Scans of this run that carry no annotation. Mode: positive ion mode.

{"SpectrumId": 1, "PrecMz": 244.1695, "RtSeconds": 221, "mzs": [130.0649, 146.0611, 147.0610, 156.0797, 158.0551, 159.0667, 159.8529, 160.0728, 168.0850, 172.0722, 174.0647, 175.0601, 184.0762, 185.0839, 188.0684, 207.1113, 242.1531, 244.1684], "intensities": [45, 33, 40, 30, 48, 462, 29, 80, 29, 179, 28, 76, 156, 111, 38, 33, 121, 1000]}

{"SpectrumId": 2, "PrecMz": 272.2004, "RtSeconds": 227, "mzs": [145.0461, 158.0610, 159.0674, 160.0722, 168.0795, 172.0781, 173.0853, 175.0673, 183.0699, 184.0752, 185.0780, 186.0896, 187.0909, 198.0848, 199.1088, 256.1687, 270.1875, 272.2000], "intensities": [57, 151, 312, 211, 54, 300, 47, 50, 74, 356, 126, 238, 59, 62, 47, 69, 381, 1000]}

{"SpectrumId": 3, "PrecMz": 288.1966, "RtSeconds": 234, "mzs": [156.0822, 158.0589, 159.0700, 160.0713, 162.0538, 172.0790, 175.0629, 184.0723, 186.0629, 198.0917, 199.0904, 226.1242, 262.8732, 268.1598, 270.1820, 271.1866, 286.1790, 288.1949], "intensities": [119, 156, 364, 228, 186, 422, 263, 549, 224, 424, 160, 143, 87, 89, 643, 190, 442, 1000]}

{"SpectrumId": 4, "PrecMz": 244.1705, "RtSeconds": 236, "mzs": [130.0630, 159.0676, 160.0701, 172.0743, 173.0830, 174.0862, 175.0638, 184.0745, 185.0804, 186.0815, 242.1539, 244.1701], "intensities": [40, 652, 133, 149, 56, 31, 73, 235, 104, 42, 140, 1000]}

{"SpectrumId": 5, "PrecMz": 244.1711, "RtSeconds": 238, "mzs": [145.0534, 158.0608, 159.0680, 160.0728, 168.0808, 172.0740, 173.0816, 184.0754, 185.0826, 186.0891, 198.0919, 242.1524, 244.1705], "intensities": [24, 36, 495, 84, 30, 180, 46, 197, 101, 43, 21, 117, 1000]}

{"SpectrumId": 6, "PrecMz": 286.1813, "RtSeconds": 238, "mzs": [158.0632, 159.0677, 160.0749, 162.0527, 172.0748, 174.0581, 175.0638, 176.0678, 183.0658, 184.0732, 185.0822, 186.0820, 198.0910, 199.1020, 202.0878, 212.1052, 284.1935, 286.1813], "intensities": [212, 398, 134, 351, 331, 238, 141, 156, 260, 428, 180, 147, 381, 123, 188, 212, 145, 1000]}

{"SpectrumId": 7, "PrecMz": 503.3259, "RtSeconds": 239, "mzs": [159.0705, 242.1504, 243.1569, 244.1703, 245.1690, 258.1469, 260.1636, 261.1672], "intensities": [79, 76, 47, 1000, 151, 69, 479, 80]}

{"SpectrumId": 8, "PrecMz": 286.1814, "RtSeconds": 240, "mzs": [116.0474, 146.0604, 156.0793, 158.0571, 159.0667, 160.0682, 162.0552, 172.0765, 174.0561, 175.0627, 183.0702, 184.0752, 185.0802, 186.0832, 198.0890, 199.0921, 240.1444, 286.1812], "intensities": [124, 237, 107, 200, 484, 124, 180, 223, 132, 200, 110, 439, 222, 203, 378, 135, 121, 1000]}

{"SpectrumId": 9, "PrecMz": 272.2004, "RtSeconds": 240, "mzs": [147.0677, 158.0585, 159.0672, 160.0734, 161.0797, 162.0557, 168.0783, 172.0760, 173.0788, 175.0666, 184.0759, 185.0814, 186.0857, 198.0893, 200.1014, 214.1222, 270.1849, 272.2000], "intensities": [24, 45, 383, 55, 23, 34, 59, 421, 46, 48, 274, 181, 68, 31, 23, 21, 385, 1000]}

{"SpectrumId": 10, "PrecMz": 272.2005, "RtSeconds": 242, "mzs": [132.0843, 158.0620, 159.0677, 160.0743, 168.0801, 169.0889, 172.0738, 173.0808, 175.0615, 177.7846, 184.0751, 185.0802, 186.0880, 198.0889, 199.0974, 212.1068, 270.1844, 272.2002], "intensities": [24, 26, 370, 60, 27, 17, 207, 65, 65, 15, 201, 186, 115, 39, 25, 25, 272, 1000]}

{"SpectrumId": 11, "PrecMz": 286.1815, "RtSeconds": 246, "mzs": [132.0403, 144.0436, 146.0587, 158.0585, 159.0666, 162.0574, 172.0749, 175.0635, 183.0658, 184.0744, 185.0843, 186.0874, 188.0741, 198.0912, 199.0964, 201.0752, 284.2006, 286.1812], "intensities": [96, 111, 103, 395, 970, 213, 356, 250, 148, 569, 159, 244, 196, 597, 137, 138, 209, 1000]}

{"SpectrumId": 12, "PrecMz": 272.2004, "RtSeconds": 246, "mzs": [145.0458, 148.8706, 159.0675, 160.0717, 162.0580, 168.0816, 172.0751, 173.0791, 175.0585, 183.0637, 184.0747, 185.0847, 186.0905, 198.0860, 199.0975, 200.1053, 270.1862, 272.2007], "intensities": [13, 13, 292, 65, 22, 54, 210, 62, 43, 17, 320, 121, 33, 43, 37, 28, 276, 1000]}

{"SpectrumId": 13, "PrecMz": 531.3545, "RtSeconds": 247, "mzs": [147.0795, 161.0638, 168.0874, 172.0858, 186.0544, 212.1219, 258.1409, 260.1639, 261.1690, 270.1847, 271.1865, 272.1977, 273.2050, 274.1792, 305.0230, 393.6586, 447.1858, 454.7025], "intensities": [68, 107, 75, 60, 62, 68, 95, 1000, 243, 880, 132, 695, 127, 235, 75, 73, 115, 88]}

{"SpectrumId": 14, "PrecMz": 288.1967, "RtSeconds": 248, "mzs": [146.0627, 158.0574, 159.0680, 160.0748, 162.0519, 172.0730, 175.0625, 176.0658, 183.0646, 184.0753, 186.0855, 188.0683, 189.0732, 198.0935, 199.0931, 212.1063, 286.1798, 288.1942], "intensities": [58, 82, 384, 43, 88, 135, 138, 55, 122, 237, 154, 100, 45, 170, 79, 60, 259, 1000]}

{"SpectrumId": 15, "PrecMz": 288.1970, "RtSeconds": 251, "mzs": [158.0605, 159.0683, 160.0692, 162.0526, 172.0737, 174.0510, 175.0636, 176.0649, 183.0668, 184.0762, 186.0875, 188.0674, 198.0910, 199.0983, 212.1106, 270.1870, 286.1807, 288.1969], "intensities": [73, 346, 66, 167, 92, 52, 107, 52, 85, 136, 66, 58, 158, 43, 50, 53, 423, 1000]}

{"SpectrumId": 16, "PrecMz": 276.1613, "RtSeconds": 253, "mzs": [116.0478, 130.0683, 147.0675, 158.0578, 159.0696, 160.0703, 162.0571, 163.0546, 172.0724, 173.0864, 174.0541, 175.0615, 176.0644, 177.0716, 186.0917, 188.0716, 273.2029, 274.1821], "intensities": [61, 57, 88, 83, 321, 65, 71, 54, 138, 73, 61, 512, 61, 62, 166, 157, 156, 1000]}

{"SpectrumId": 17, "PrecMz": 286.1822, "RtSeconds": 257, "mzs": [158.0579, 159.0682, 160.0743, 162.0541, 172.0752, 175.0600, 176.0700, 183.0672, 184.0751, 185.0821, 186.0831, 188.0677, 198.0901, 199.0948, 212.1056, 240.1375, 284.2005, 286.1807], "intensities": [230, 636, 100, 347, 375, 324, 120, 242, 569, 182, 197, 144, 543, 144, 100, 138, 101, 1000]}

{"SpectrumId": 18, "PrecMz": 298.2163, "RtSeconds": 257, "mzs": [144.0648, 158.0636, 159.0656, 160.0829, 168.0791, 172.0774, 173.0825, 175.0668, 176.0803, 184.0751, 198.0933, 212.1114, 214.1131, 228.1276, 240.1743, 257.1586, 296.2036, 298.2187], "intensities": [57, 63, 291, 158, 48, 405, 95, 112, 48, 165, 59, 105, 72, 53, 48, 63, 97, 1000]}

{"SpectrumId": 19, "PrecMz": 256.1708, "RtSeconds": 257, "mzs": [146.0614, 147.0669, 159.0676, 169.0804, 172.0745, 173.0822, 174.0572, 175.0590, 176.1311, 184.0738, 185.0838, 186.0575, 192.0664, 199.0543, 200.0799, 201.0829, 202.0926, 234.9418], "intensities": [100, 89, 539, 66, 395, 84, 134, 715, 57, 528, 252, 1000, 57, 63, 100, 66, 55, 55]}

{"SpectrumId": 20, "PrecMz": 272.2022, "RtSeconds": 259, "mzs": [158.0588, 159.0683, 160.0720, 168.0800, 172.0758, 173.0809, 175.0632, 184.0756, 185.0808, 186.0890, 188.0713, 198.0887, 270.1865, 272.2020], "intensities": [23, 387, 54, 49, 221, 55, 37, 257, 190, 60, 18, 22, 446, 1000]}

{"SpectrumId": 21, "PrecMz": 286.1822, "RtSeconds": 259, "mzs": [146.0587, 158.0591, 159.0677, 160.0713, 162.0545, 172.0745, 175.0612, 176.0714, 183.0700, 184.0755, 185.0836, 186.0839, 188.0711, 198.0910, 199.0943, 212.1053, 226.1239, 286.1811], "intensities": [90, 178, 644, 133, 230, 228, 255, 91, 188, 329, 147, 132, 92, 467, 92, 104, 94, 1000]}

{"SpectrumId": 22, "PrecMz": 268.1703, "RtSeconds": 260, "mzs": [159.0673, 168.0802, 172.0746, 184.0753, 185.0825, 186.0885, 198.0904], "intensities": [346, 165, 142, 1000, 508, 224, 104]}

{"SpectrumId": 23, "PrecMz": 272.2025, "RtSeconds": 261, "mzs": [158.0615, 159.0672, 160.0699, 162.0537, 168.0818, 172.0749, 173.0817, 175.0625, 184.0754, 185.0813, 186.0885, 270.1853, 272.2019], "intensities": [17, 271, 38, 18, 19, 152, 47, 19, 181, 159, 68, 341, 1000]}

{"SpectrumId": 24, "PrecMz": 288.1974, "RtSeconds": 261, "mzs": [146.0593, 158.0594, 159.0670, 160.0708, 162.0539, 172.0741, 175.0611, 183.0682, 184.0739, 185.0796, 186.0839, 188.0711, 198.0905, 199.0942, 226.1232, 240.1407, 286.1800, 288.1953], "intensities": [43, 62, 331, 60, 169, 110, 127, 63, 186, 47, 136, 47, 220, 58, 41, 37, 340, 1000]}

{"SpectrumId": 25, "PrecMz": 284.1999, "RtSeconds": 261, "mzs": [146.0571, 158.0593, 159.0675, 160.0730, 162.0567, 172.0748, 175.0605, 183.0668, 184.0758, 185.0802, 186.0557, 188.0680, 198.0896, 199.0960, 212.1052, 226.1206, 240.1362, 284.1978], "intensities": [133, 284, 547, 188, 180, 302, 184, 414, 924, 203, 360, 185, 1000, 138, 267, 137, 199, 286]}

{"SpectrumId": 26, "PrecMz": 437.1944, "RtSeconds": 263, "mzs": [160.0703, 202.1055, 263.7626, 274.1739, 341.1325, 371.1436, 437.1942], "intensities": [132, 91, 76, 56, 65, 41, 1000]}

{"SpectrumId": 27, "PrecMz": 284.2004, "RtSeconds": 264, "mzs": [158.0596, 159.0672, 160.0742, 162.0552, 172.0787, 174.0561, 175.0611, 183.0642, 184.0743, 185.0834, 186.0627, 196.0775, 198.0910, 212.1073, 226.1218, 240.1396, 268.1734, 284.2016], "intensities": [252, 598, 151, 209, 407, 193, 206, 248, 882, 330, 196, 121, 1000, 172, 131, 158, 116, 255]}

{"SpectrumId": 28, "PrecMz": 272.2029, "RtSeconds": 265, "mzs": [158.0596, 159.0682, 160.0713, 168.0795, 172.0753, 173.0812, 175.0617, 184.0760, 185.0819, 186.0892, 198.0908, 270.1855, 272.2014], "intensities": [18, 314, 54, 41, 220, 40, 21, 354, 173, 94, 30, 393, 1000]}

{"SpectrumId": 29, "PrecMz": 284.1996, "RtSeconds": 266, "mzs": [146.0574, 158.0605, 159.0680, 160.0739, 162.0543, 172.0757, 175.0644, 176.0696, 183.0703, 184.0744, 185.0816, 186.0570, 188.0677, 198.0900, 199.0960, 212.1071, 226.1225, 284.1975], "intensities": [192, 443, 603, 138, 296, 259, 147, 127, 448, 902, 181, 276, 177, 1000, 193, 167, 232, 369]}

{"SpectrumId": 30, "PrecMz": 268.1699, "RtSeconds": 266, "mzs": [159.0683, 168.0790, 172.0756, 184.0755, 185.0830, 186.0887, 198.0907], "intensities": [191, 132, 155, 1000, 537, 112, 76]}

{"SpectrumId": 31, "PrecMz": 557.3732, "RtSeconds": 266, "mzs": [159.0639, 174.0816, 186.0892, 198.0888, 217.1458, 270.1853, 271.1909, 272.1999, 273.2042, 274.1937, 284.2007, 286.1797, 287.1833, 288.1918, 289.1906, 292.1919, 300.2218, 301.1835], "intensities": [63, 46, 51, 65, 51, 1000, 257, 840, 141, 82, 60, 706, 136, 806, 109, 60, 56, 53]}

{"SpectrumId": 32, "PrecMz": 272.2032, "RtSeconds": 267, "mzs": [159.0679, 160.0717, 168.0806, 172.0754, 173.0809, 175.0609, 184.0755, 185.0817, 186.0889, 198.0895, 270.1854, 272.2016], "intensities": [250, 55, 37, 179, 34, 36, 227, 126, 42, 17, 342, 1000]}

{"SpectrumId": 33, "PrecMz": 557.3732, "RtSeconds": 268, "mzs": [173.0790, 270.1840, 271.1889, 272.2003, 273.1993, 274.1766, 284.1732, 286.1795, 287.1812, 288.1972, 289.1994], "intensities": [42, 1000, 261, 741, 159, 56, 74, 343, 85, 439, 84]}

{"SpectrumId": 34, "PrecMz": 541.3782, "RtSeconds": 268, "mzs": [270.1856, 271.1883, 272.2008, 273.2007, 274.1824, 286.1796], "intensities": [1000, 324, 686, 122, 48, 54]}

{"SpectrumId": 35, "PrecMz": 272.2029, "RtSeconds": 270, "mzs": [159.0695, 160.0723, 168.0794, 172.0759, 173.0803, 175.0637, 184.0752, 185.0825, 186.0886, 188.0710, 270.1865, 272.2023], "intensities": [284, 39, 33, 172, 35, 29, 204, 132, 65, 15, 334, 1000]}

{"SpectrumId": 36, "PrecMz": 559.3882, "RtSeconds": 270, "mzs": [270.1861, 271.1853, 272.2019, 273.2025, 286.1781, 287.1828, 288.1950, 289.2021, 298.2172], "intensities": [485, 96, 762, 152, 397, 64, 1000, 102, 85]}

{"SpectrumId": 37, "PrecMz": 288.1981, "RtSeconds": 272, "mzs": [158.0599, 159.0681, 160.0704, 162.0543, 172.0749, 173.0814, 175.0629, 176.0689, 183.0672, 184.0749, 185.0802, 186.0875, 188.0708, 198.0910, 199.0943, 212.1055, 286.1808, 288.1966], "intensities": [85, 288, 65, 113, 109, 34, 84, 32, 42, 150, 44, 150, 48, 145, 35, 34, 238, 1000]}

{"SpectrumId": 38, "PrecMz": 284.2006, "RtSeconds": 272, "mzs": [146.0598, 156.0804, 158.0589, 159.0673, 160.0748, 162.0548, 172.0753, 174.0543, 175.0620, 183.0679, 184.0750, 185.0824, 186.0577, 198.0905, 199.0928, 212.1053, 240.1387, 284.2007], "intensities": [162, 147, 288, 540, 121, 255, 300, 131, 187, 364, 867, 295, 307, 1000, 145, 249, 206, 140]}

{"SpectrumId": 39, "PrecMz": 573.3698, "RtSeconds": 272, "mzs": [284.2007, 286.1796, 287.1846, 288.1952, 289.1960], "intensities": [75, 1000, 159, 904, 146]}

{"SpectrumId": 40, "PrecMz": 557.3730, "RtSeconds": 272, "mzs": [162.0552, 172.0776, 186.0372, 270.1844, 271.1881, 272.1996, 273.2071, 284.2037, 286.1785, 287.1784, 288.1968, 289.2006, 292.0178], "intensities": [54, 106, 49, 983, 242, 1000, 146, 139, 981, 92, 508, 95, 40]}

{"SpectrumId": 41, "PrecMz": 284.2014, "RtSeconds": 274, "mzs": [146.0587, 158.0594, 159.0680, 160.0725, 162.0549, 172.0746, 174.0538, 175.0629, 176.0711, 183.0685, 184.0744, 185.0835, 186.0594, 198.0904, 199.0948, 212.1077, 240.1376, 284.1997], "intensities": [122, 165, 565, 182, 158, 287, 105, 164, 113, 293, 689, 157, 295, 1000, 173, 137, 190, 609]}

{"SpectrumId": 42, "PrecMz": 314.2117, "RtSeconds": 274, "mzs": [146.0624, 159.0679, 162.0551, 172.0743, 174.0535, 175.0689, 176.0661, 183.0756, 184.0728, 186.0885, 188.0695, 196.0741, 198.0908, 212.1062, 216.1047, 246.1679, 296.2000, 314.2124], "intensities": [110, 470, 154, 375, 110, 352, 179, 158, 456, 108, 150, 93, 196, 152, 118, 101, 228, 1000]}

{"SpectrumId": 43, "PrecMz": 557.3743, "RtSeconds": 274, "mzs": [198.0905, 270.1845, 271.1888, 272.1998, 273.2016, 284.2043, 286.1778, 287.1865, 288.1944, 289.1994], "intensities": [90, 1000, 236, 830, 179, 164, 655, 67, 444, 60]}

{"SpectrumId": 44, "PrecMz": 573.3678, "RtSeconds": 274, "mzs": [117.0660, 172.0774, 198.0843, 270.1780, 272.2014, 273.2038, 274.2056, 285.2102, 286.1825, 287.1801, 288.1974, 290.2029, 298.2296, 299.2259, 300.2107, 306.1772, 371.1500, 394.1519], "intensities": [72, 76, 64, 66, 169, 78, 86, 108, 1000, 285, 801, 58, 80, 118, 74, 70, 60, 70]}

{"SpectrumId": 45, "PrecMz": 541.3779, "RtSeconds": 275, "mzs": [185.0832, 270.1844, 271.1884, 272.2003, 273.2032], "intensities": [46, 1000, 177, 693, 142]}

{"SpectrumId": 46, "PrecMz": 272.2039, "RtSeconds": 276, "mzs": [159.0689, 160.0726, 168.0803, 172.0766, 173.0815, 184.0767, 185.0827, 186.0899, 270.1876, 272.2028], "intensities": [315, 46, 33, 222, 50, 249, 125, 47, 335, 1000]}

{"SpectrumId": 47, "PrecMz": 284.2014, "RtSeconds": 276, "mzs": [146.0605, 158.0600, 159.0678, 160.0777, 162.0552, 172.0751, 175.0611, 183.0691, 184.0750, 185.0822, 186.0587, 188.0674, 198.0909, 199.0949, 212.1063, 226.1227, 240.1370, 284.2012], "intensities": [144, 190, 390, 128, 134, 163, 146, 337, 836, 223, 302, 119, 1000, 121, 224, 212, 161, 238]}

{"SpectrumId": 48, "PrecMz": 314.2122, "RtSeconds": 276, "mzs": [158.0578, 159.0673, 160.0734, 162.0556, 172.0755, 173.0809, 174.0511, 175.0602, 184.0753, 185.0819, 186.0900, 188.0718, 196.0759, 198.0888, 216.1060, 254.1549, 296.2014, 314.2092], "intensities": [171, 441, 155, 181, 307, 74, 181, 187, 327, 196, 183, 103, 154, 88, 92, 74, 86, 1000]}

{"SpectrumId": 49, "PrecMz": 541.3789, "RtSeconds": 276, "mzs": [270.1853, 271.1893, 272.2020, 273.2040], "intensities": [456, 83, 1000, 115]}

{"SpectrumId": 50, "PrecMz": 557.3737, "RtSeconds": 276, "mzs": [270.1855, 272.2005, 273.2042, 284.1982, 286.1812, 287.1815, 288.1944, 289.1967], "intensities": [448, 1000, 120, 56, 500, 76, 348, 55]}

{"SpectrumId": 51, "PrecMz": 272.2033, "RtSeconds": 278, "mzs": [158.0588, 159.0689, 160.0728, 168.0795, 172.0759, 173.0820, 175.0608, 184.0753, 185.0831, 186.0893, 270.1861, 272.2026], "intensities": [13, 285, 46, 14, 156, 37, 12, 101, 51, 23, 92, 1000]}

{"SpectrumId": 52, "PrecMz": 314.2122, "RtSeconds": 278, "mzs": [158.0589, 159.0676, 160.0769, 162.0533, 172.0761, 174.0571, 175.0635, 184.0724, 185.0831, 186.0873, 188.0684, 196.0753, 198.0916, 210.0896, 212.1072, 216.1033, 296.2025, 314.2118], "intensities": [138, 493, 132, 186, 471, 132, 170, 293, 63, 83, 122, 84, 143, 76, 86, 53, 147, 1000]}

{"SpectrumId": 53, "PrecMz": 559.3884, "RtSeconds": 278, "mzs": [177.0041, 270.1864, 271.1940, 272.2013, 273.2047, 274.2153, 286.1860, 288.1955, 289.1983, 298.2147], "intensities": [40, 237, 76, 1000, 196, 78, 89, 351, 109, 73]}

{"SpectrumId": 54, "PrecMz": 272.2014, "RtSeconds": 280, "mzs": [147.0674, 158.0594, 159.0670, 160.0727, 168.0838, 172.0794, 173.0798, 175.0626, 176.0629, 184.0737, 185.0831, 186.0783, 187.0867, 188.0702, 198.0917, 202.0879, 270.1872, 272.2010], "intensities": [20, 25, 301, 42, 15, 95, 51, 79, 17, 98, 96, 15, 15, 43, 25, 15, 289, 1000]}

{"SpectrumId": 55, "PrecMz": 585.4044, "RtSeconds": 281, "mzs": [288.1948, 289.1915, 296.2020, 298.2156, 299.2206, 300.1992, 314.2155], "intensities": [722, 91, 85, 1000, 135, 89, 59]}

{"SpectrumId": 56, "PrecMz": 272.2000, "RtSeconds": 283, "mzs": [113.0056, 146.0577, 147.0692, 159.0662, 160.0746, 170.0549, 172.0743, 173.0831, 175.0608, 176.0638, 184.0741, 185.0863, 186.0561, 187.0949, 188.0685, 198.0917, 270.1836, 272.1986], "intensities": [31, 49, 56, 446, 51, 31, 157, 56, 106, 64, 202, 52, 201, 40, 149, 30, 228, 1000]}

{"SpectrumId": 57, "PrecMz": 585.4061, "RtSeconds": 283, "mzs": [172.0693, 188.0685, 272.2148, 288.1976, 289.1995, 296.1971, 298.2151, 299.2168, 300.1909], "intensities": [45, 46, 41, 979, 174, 75, 1000, 311, 110]}

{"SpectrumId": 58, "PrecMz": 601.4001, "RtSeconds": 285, "mzs": [159.0675, 162.0489, 185.0910, 233.0667, 288.1960, 289.1972, 294.1789, 312.1942, 314.2126, 315.2156, 316.2195, 330.3421, 334.3627], "intensities": [43, 50, 40, 56, 628, 69, 43, 47, 1000, 237, 43, 52, 43]}

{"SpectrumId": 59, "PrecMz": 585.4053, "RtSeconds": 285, "mzs": [159.0723, 172.0740, 176.0639, 189.9439, 270.1997, 274.9985, 287.1729, 288.1981, 289.2023, 296.2009, 297.1961, 298.2180, 299.2173, 300.2061, 307.1537, 314.1979, 368.3075, 517.7207], "intensities": [52, 61, 59, 70, 72, 87, 65, 982, 212, 177, 46, 1000, 441, 94, 41, 59, 46, 55]}

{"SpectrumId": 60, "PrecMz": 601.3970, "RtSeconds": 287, "mzs": [212.1223, 261.1610, 286.1912, 288.1935, 289.1936, 290.1937, 312.2190, 314.2108, 315.2183], "intensities": [62, 40, 46, 168, 65, 40, 51, 1000, 160]}

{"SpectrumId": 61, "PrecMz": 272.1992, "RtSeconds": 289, "mzs": [120.0434, 133.0531, 147.0699, 159.0663, 160.0719, 172.0831, 173.0875, 174.0482, 175.0614, 176.0807, 177.0547, 184.0736, 185.0818, 186.0612, 188.0685, 199.0907, 270.1848, 272.2001], "intensities": [66, 77, 66, 214, 66, 94, 68, 66, 208, 59, 53, 206, 147, 188, 48, 79, 287, 1000]}

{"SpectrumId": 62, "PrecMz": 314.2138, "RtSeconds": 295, "mzs": [146.0601, 158.0585, 159.0677, 160.0729, 162.0548, 172.0760, 173.0807, 174.0575, 175.0620, 176.0681, 184.0761, 186.0868, 188.0704, 198.0903, 212.1059, 216.1029, 296.2011, 314.2123], "intensities": [60, 110, 422, 71, 103, 230, 39, 53, 168, 42, 142, 56, 102, 71, 54, 42, 62, 1000]}

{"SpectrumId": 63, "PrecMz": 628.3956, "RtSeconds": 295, "mzs": [312.2209, 314.2106, 315.2192, 316.2146, 625.3976], "intensities": [50, 1000, 151, 55, 122]}

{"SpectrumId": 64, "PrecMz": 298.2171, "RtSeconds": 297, "mzs": [159.0679, 160.0762, 162.0577, 168.0753, 172.0756, 173.0819, 174.0643, 175.0587, 184.0747, 185.0846, 186.0908, 196.0745, 198.0910, 210.0905, 211.0912, 235.7990, 296.2010, 298.2174], "intensities": [378, 37, 19, 33, 262, 90, 29, 22, 249, 94, 104, 24, 100, 21, 24, 19, 53, 1000]}

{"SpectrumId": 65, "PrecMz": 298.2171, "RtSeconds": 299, "mzs": [143.0766, 158.0604, 159.0670, 168.0811, 172.0736, 173.0821, 175.0683, 184.0757, 185.0817, 186.0927, 196.0741, 197.0825, 198.0957, 199.0932, 210.0897, 214.1269, 296.1988, 298.2146], "intensities": [14, 25, 250, 32, 142, 18, 16, 292, 194, 67, 16, 16, 19, 20, 32, 14, 43, 1000]}

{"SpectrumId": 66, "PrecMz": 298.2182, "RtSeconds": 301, "mzs": [156.0795, 158.0615, 159.0675, 160.0717, 168.0807, 172.0742, 173.0833, 176.0719, 183.0657, 184.0750, 185.0835, 186.0915, 198.0902, 199.0986, 210.0868, 211.0950, 296.2001, 298.2158], "intensities": [13, 22, 261, 42, 34, 191, 23, 23, 29, 251, 154, 42, 23, 14, 33, 17, 41, 1000]}

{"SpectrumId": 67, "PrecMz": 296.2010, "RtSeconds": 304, "mzs": [159.0674, 168.0785, 172.0762, 173.0807, 177.0462, 183.0613, 184.0756, 185.0835, 186.0901, 198.0910, 200.1112, 210.0917, 211.0970, 296.1985], "intensities": [387, 174, 262, 62, 45, 41, 1000, 383, 85, 122, 60, 142, 84, 337]}

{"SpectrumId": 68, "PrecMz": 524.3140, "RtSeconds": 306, "mzs": [83.0432, 140.9909, 145.0537, 153.1257, 171.1341, 177.1055, 211.1290, 228.1012, 245.0893, 282.1365, 298.2296, 301.1285, 301.2391, 311.1206, 357.1906, 381.2611, 382.2778, 409.1876], "intensities": [97, 88, 143, 175, 208, 101, 1000, 84, 104, 114, 91, 84, 97, 84, 968, 854, 159, 104]}

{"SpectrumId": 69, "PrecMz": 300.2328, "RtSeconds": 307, "mzs": [159.0675, 160.0689, 168.0760, 172.0752, 184.0753, 185.0817, 186.0883, 198.0932, 298.2162, 300.2324], "intensities": [235, 24, 20, 129, 146, 100, 40, 38, 457, 1000]}

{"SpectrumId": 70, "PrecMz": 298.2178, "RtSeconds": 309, "mzs": [159.0679, 160.0720, 168.0797, 172.0754, 173.0808, 184.0767, 185.0836, 186.0889, 198.0901, 200.1098, 298.2171], "intensities": [267, 34, 35, 181, 23, 409, 216, 81, 34, 18, 1000]}

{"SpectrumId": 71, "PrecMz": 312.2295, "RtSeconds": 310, "mzs": [118.0683, 146.0594, 158.0589, 159.0667, 160.0741, 162.0572, 172.0763, 174.0515, 175.0601, 184.0744, 186.0586, 188.0681, 198.0908, 202.0850, 227.0947, 245.1104, 310.2215, 312.2317], "intensities": [124, 345, 171, 487, 161, 206, 360, 291, 1000, 337, 266, 479, 611, 157, 137, 135, 156, 465]}

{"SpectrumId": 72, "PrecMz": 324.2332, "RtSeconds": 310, "mzs": [146.0275, 148.0242, 159.0650, 160.0801, 172.0758, 173.0773, 183.0652, 184.0771, 185.0834, 186.0877, 191.0345, 197.0811, 198.0904, 199.0996, 224.1045, 237.1320, 292.3011, 324.2323], "intensities": [52, 51, 324, 75, 700, 73, 112, 220, 192, 263, 52, 115, 415, 108, 71, 55, 49, 1000]}

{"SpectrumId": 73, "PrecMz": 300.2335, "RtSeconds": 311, "mzs": [159.0673, 160.0723, 168.0804, 172.0750, 173.0800, 184.0753, 185.0826, 186.0904, 198.0919, 298.2170, 300.2327], "intensities": [199, 24, 36, 126, 26, 205, 112, 43, 28, 521, 1000]}

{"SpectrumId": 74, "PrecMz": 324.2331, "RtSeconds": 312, "mzs": [159.0678, 160.0736, 168.0768, 169.0806, 172.0759, 173.0821, 183.0745, 184.0731, 185.0809, 186.0865, 196.0801, 198.0909, 199.0989, 210.0879, 211.0928, 214.1278, 224.1056, 324.2342], "intensities": [354, 140, 43, 59, 858, 341, 68, 286, 120, 109, 55, 305, 184, 57, 44, 57, 85, 1000]}

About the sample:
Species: Pseudomonas aeruginosa
Mass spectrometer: microTOF LC
Study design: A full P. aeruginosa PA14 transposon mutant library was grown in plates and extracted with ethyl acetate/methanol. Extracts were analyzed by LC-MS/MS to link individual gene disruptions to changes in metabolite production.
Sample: extract: ethyl acetate/methanol; strain: PA14; genotype: transposon insertion mutant from library
Title: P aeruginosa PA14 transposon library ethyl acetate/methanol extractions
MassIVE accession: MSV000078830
